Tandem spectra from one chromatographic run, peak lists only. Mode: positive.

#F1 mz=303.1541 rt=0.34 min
70.0653  14
72.0812  11
84.0808  14
101.0597  12
114.0550  9
116.0704  13
124.0757  8
128.0703  9
140.0716  9
142.0863  11
143.1174  8
152.0717  8
164.0704  7
168.1024  7
188.0925  11
213.1223  19
285.1446  22
303.1550  100

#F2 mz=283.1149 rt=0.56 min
55.0547  8
68.0505  6
69.9239  5
70.0653  7
92.9228  4
101.0597  10
149.8684  5
183.1133  6
237.1226  9
264.1238  7
265.1037  8
265.1544  7
283.1161  100

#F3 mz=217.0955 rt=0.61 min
86.0831  5
86.0966  13
100.0756  9
114.0910  5
138.0919  6
148.8405  6
157.0248  6
190.0489  8
198.1116  6
199.0522  7
217.0975  100

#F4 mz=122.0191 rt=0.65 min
67.0545  2
72.9372  2
78.9971  4
79.0181  3
79.0543  3
93.0699  3
95.0488  3
97.0075  22
99.0032  4
104.0086  3
105.0698  63
116.9661  2
122.0191  100

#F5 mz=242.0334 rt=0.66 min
70.8986  5
84.0447  9
86.0965  9
146.0919  11
170.1190  6
171.0767  11
188.0228  10
197.1286  6
225.0836  6
242.0333  100

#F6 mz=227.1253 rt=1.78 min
56.9652  15
90.9766  9
183.0328  11
201.0427  14
227.1254  100

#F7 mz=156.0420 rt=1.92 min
58.0656  6
66.0595  5
72.9373  57
73.9374  5
74.0965  12
74.9379  6
80.0732  5
90.9476  15
113.9635  65
114.9663  7
115.9638  19
123.0719  5
130.0625  10
131.9737  29
132.9767  8
133.9741  7
156.0419  100

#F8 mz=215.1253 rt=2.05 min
84.9597  24
92.9502  7
98.0178  7
116.9544  8
157.0259  100
158.9270  10
176.9378  23
204.9330  11
215.1252  94

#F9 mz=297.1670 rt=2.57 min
63.0534  6
134.0959  6
148.1330  13
149.1364  7
169.9084  6
197.9672  7
201.0283  7
209.0961  7
235.0719  8
239.1382  11
253.0841  11
279.0646  18
297.1672  100

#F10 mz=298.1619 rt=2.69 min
62.0840  5
123.0432  9
128.0705  7
211.0758  8
239.0567  28
253.0860  8
257.0758  10
281.0760  11
298.1629  100

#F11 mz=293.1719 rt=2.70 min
140.1653  2
190.0861  4
281.3121  3
293.1722  100

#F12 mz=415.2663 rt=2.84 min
57.9027  4
68.0427  4
73.9583  4
86.0964  26
87.0563  4
369.2147  6
415.2663  100

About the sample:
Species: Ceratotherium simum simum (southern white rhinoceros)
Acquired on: Q Exactive
Health: healthy
Method: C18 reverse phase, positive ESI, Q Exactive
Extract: methanol-water (1:1)
Setting: zoo
Latitude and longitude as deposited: 32.88 N, 117.23 W
Material: feces
Sex: female
Study: SD Zoo - Rhino fecal samples 2019
